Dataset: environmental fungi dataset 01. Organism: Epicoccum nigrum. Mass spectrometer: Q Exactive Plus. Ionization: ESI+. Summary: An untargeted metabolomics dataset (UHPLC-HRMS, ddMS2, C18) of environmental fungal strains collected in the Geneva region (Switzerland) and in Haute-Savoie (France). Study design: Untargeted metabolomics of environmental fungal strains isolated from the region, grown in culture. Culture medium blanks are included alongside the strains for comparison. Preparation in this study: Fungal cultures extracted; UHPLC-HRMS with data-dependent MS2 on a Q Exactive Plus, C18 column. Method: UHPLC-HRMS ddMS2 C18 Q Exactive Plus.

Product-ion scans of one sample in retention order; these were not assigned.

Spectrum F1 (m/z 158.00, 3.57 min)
mz,intensity
60.9871,2
78.9977,15
97.0082,47
102.0919,3
106.9924,30
111.0237,2
121.0077,1
125.0028,100
139.0182,5
148.0189,3
158.0031,3

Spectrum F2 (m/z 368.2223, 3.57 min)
mz,intensity
55.0551,1
69.0708,6
107.0494,4
131.0492,1
148.0757,3
162.0556,1
188.0710,1
216.0657,53
230.0815,9
242.0821,1
244.0975,4
258.1125,12
284.1286,8
368.2224,100

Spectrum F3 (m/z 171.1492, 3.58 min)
mz,intensity
53.9399,1
55.0551,8
66.9433,1
69.0706,4
72.0452,52
78.9978,1
83.0863,15
88.9531,2
89.0716,51
93.0580,2
94.0610,1
95.0860,1
97.0079,6
97.0652,1
120.0237,1
126.9555,3
129.9532,1
130.0078,2
144.9659,3
147.9639,1
148.0184,8
171.1493,100

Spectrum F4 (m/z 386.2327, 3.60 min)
mz,intensity
69.0706,11
107.0500,4
118.9515,2
146.9478,2
148.0764,3
154.0997,2
216.0658,72
230.0814,14
244.0968,4
258.1131,12
284.1288,9
368.2223,100
386.2311,9

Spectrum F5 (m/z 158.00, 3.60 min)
mz,intensity
60.9872,1
65.8872,2
78.9978,15
97.0082,50
102.0918,3
106.9925,28
111.0236,2
121.0079,2
125.0028,100
139.0183,5
148.0188,2
158.0031,3

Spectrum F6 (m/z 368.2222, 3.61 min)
mz,intensity
55.0551,1
67.0139,1
69.0707,6
107.0496,2
148.0757,3
162.0549,2
204.0662,1
216.0657,43
230.0813,10
244.0970,4
256.0974,1
258.1124,9
284.1277,5
368.2222,100

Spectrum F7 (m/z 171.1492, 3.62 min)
mz,intensity
53.9399,1
55.0552,10
66.9410,3
69.0705,4
72.0452,54
83.0863,13
88.9531,1
89.0716,62
93.0580,1
97.0081,7
103.9401,1
109.1019,1
120.0236,3
121.9501,1
126.9553,4
130.0079,4
135.1176,1
144.9659,3
146.9621,1
147.9633,1
148.0184,11
171.1493,100

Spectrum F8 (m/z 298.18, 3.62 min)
mz,intensity
73.0474,2
91.0580,7
147.1541,1
220.9143,1
226.0428,2
261.2867,1
267.0002,1
267.9995,14
282.0515,4
284.0314,8
298.1779,100

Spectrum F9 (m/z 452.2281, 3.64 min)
mz,intensity
69.0706,18
91.0551,5
93.0706,23
107.0862,8
121.0654,18
121.1012,29
131.0856,5
134.0603,23
136.0762,13
163.1484,31
173.1331,17
175.1487,22
191.1432,52
201.1276,23
219.1390,26
354.2059,8
372.2167,8
380.1869,6
398.1985,25
416.2071,100
434.2169,23
452.2284,6

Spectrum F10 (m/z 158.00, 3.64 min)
mz,intensity
60.9875,1
78.9977,16
97.0082,52
102.0919,2
106.9924,28
111.0238,2
121.0081,2
125.0028,100
130.0080,2
139.0184,5
148.0186,3
158.0032,3

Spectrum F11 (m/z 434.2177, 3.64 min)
mz,intensity
69.0708,26
91.0548,16
93.0705,38
105.0702,8
107.0497,8
107.0859,24
121.0651,26
121.1014,34
134.0605,50
136.0758,15
163.1481,61
173.1332,25
175.1483,32
180.0660,12
191.1431,93
201.1271,48
219.1381,41
354.2066,19
372.2165,28
380.1844,22
398.1974,60
416.2065,100

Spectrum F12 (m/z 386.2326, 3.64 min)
mz,intensity
52.0106,1
53.9211,2
67.0123,3
67.0156,1
69.0707,9
99.1086,1
107.0499,3
110.0250,1
148.0764,3
162.0549,2
187.8194,2
216.0658,57
230.0816,11
244.0972,3
258.1124,13
272.1491,1
284.1267,5
368.2226,100
386.2319,10

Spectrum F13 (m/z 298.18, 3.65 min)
mz,intensity
73.0475,6
91.0579,8
92.0574,1
226.0440,2
253.2134,1
267.9995,14
282.0527,7
284.0323,9
298.1779,100

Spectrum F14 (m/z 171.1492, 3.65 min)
mz,intensity
53.9398,1
55.0552,12
66.9427,2
69.0706,3
72.0452,58
78.9978,1
79.0548,1
83.0863,14
89.0716,59
93.0578,1
94.0614,1
97.0083,7
111.0810,1
120.0238,3
126.9557,3
129.9527,1
130.0080,3
144.9662,2
146.9617,1
147.9631,1
148.0188,8
171.1494,100

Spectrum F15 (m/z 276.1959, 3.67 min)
mz,intensity
55.0550,2
69.0707,10
82.0293,1
111.1173,2
112.0399,1
124.0396,55
138.0552,12
150.0550,2
152.0708,5
164.0707,2
166.0865,14
178.0863,1
180.1019,2
192.1020,9
206.1179,1
276.1960,100

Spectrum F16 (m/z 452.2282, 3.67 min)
mz,intensity
93.0706,27
107.0858,11
121.0654,11
121.1015,13
131.0860,6
134.0603,21
136.0757,6
160.9264,5
163.1485,37
173.1324,11
175.1482,23
191.1431,40
201.1277,11
217.8136,5
219.1387,11
264.9219,5
372.2180,9
380.1848,8
398.1960,29
416.2069,100
434.2175,12
449.0158,6

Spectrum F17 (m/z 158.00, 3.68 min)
mz,intensity
60.9872,2
78.9977,14
97.0082,47
102.0918,2
106.9924,26
111.0237,2
121.0079,1
125.0028,100
130.0082,1
139.0183,5
148.0186,3
158.0031,3

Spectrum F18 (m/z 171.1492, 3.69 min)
mz,intensity
55.0552,11
66.9420,3
69.0706,4
71.0498,1
72.0452,59
83.0862,15
88.9529,1
89.0716,63
92.0501,1
93.0580,1
97.0080,4
107.0859,1
111.0812,1
120.0239,3
121.9496,1
126.9554,1
128.9503,1
130.0080,3
144.9659,3
147.9632,1
148.0186,8
171.1493,100

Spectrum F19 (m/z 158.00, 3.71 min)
mz,intensity
60.9873,2
78.9977,15
97.0082,49
102.0918,2
106.9924,27
111.0240,1
121.0078,2
125.0028,100
130.0081,1
139.0182,5
148.0187,3
158.0028,3

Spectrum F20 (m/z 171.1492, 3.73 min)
mz,intensity
53.9399,2
55.0552,10
67.0549,1
69.0706,3
72.0452,50
78.9978,1
83.0863,13
88.9530,2
89.0716,60
93.0704,1
94.0610,1
97.0081,8
107.0861,1
120.0238,1
121.9507,1
126.9556,3
130.0083,1
135.1174,1
144.9662,3
147.9633,1
148.0190,7
171.1494,100

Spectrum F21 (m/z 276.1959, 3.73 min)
mz,intensity
55.0550,1
69.0707,9
82.0294,1
111.1175,1
124.0396,61
138.0551,15
150.0549,2
152.0707,6
164.0709,2
166.0865,11
178.0866,1
180.1025,2
192.1019,9
206.1178,1
276.1960,100

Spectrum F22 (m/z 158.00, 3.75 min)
mz,intensity
60.9873,2
78.9977,15
97.0082,49
102.0920,2
106.9924,26
111.0237,2
120.0243,1
121.0080,2
125.0028,100
130.0082,1
139.0185,5
148.0185,3
158.0026,3

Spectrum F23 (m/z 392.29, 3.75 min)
mz,intensity
57.0708,10
65.0395,1
71.0863,21
72.0897,4
113.1325,2
114.1357,1
121.0287,3
149.0235,100
150.0269,48
167.0341,16
168.0375,9
279.1596,2
280.1630,4
392.2871,1

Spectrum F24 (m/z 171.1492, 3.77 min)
mz,intensity
53.9399,1
55.0552,9
66.9424,2
69.0707,2
72.0452,57
78.9978,1
83.0863,15
88.9531,1
89.0716,57
93.0534,1
94.0614,2
97.0081,5
97.1018,1
107.0856,1
111.0808,1
120.0237,1
126.9555,3
129.9544,1
130.0081,4
144.9666,3
148.0185,8
171.1493,100

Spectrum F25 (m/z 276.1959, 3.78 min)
mz,intensity
55.0552,2
69.0707,9
70.0295,2
82.0294,2
111.1173,1
124.0396,59
138.0551,13
150.0553,2
152.0705,5
164.0708,2
166.0863,12
178.0867,1
180.1017,1
192.1020,9
206.1177,1
276.1960,100

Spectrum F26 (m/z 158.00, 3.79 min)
mz,intensity
60.9875,1
78.9978,16
97.0082,49
102.0921,2
106.9924,26
111.0238,1
121.0079,2
125.0028,100
130.0085,1
139.0183,5
148.0188,3
158.0029,3

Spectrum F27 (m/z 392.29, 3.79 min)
mz,intensity
57.0707,12
58.0740,1
67.0150,2
71.0863,17
72.0897,3
113.1331,2
114.1365,1
121.0286,3
122.0322,1
149.0235,100
150.0269,45
167.0340,16
168.0367,7
280.1630,4

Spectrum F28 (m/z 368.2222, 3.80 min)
mz,intensity
55.0550,3
69.0707,22
107.0496,10
110.0240,1
111.1171,3
131.0492,3
134.0602,1
146.0603,1
148.0759,5
162.0551,3
171.0447,1
216.0658,100
230.0814,10
242.0813,2
244.0975,3
256.0962,1
258.1128,53
284.1284,28
368.2222,68

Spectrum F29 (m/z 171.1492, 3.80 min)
mz,intensity
53.9399,1
55.0551,11
69.0707,5
72.0452,58
79.0551,1
83.0863,14
88.9533,2
89.0716,61
93.0531,1
97.0082,7
97.0654,1
107.0858,1
120.0239,1
126.9557,3
129.9524,1
130.0081,4
135.1168,2
144.9662,1
147.9633,1
148.0183,6
153.1273,1
171.1494,100

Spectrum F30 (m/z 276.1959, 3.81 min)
mz,intensity
55.0551,2
69.0707,9
82.0294,2
83.0859,1
111.1172,2
112.0395,1
124.0396,59
138.0552,15
150.0552,2
152.0708,6
164.0710,2
166.0864,12
178.0866,1
180.1023,1
192.1020,9
206.1179,1
276.1961,100
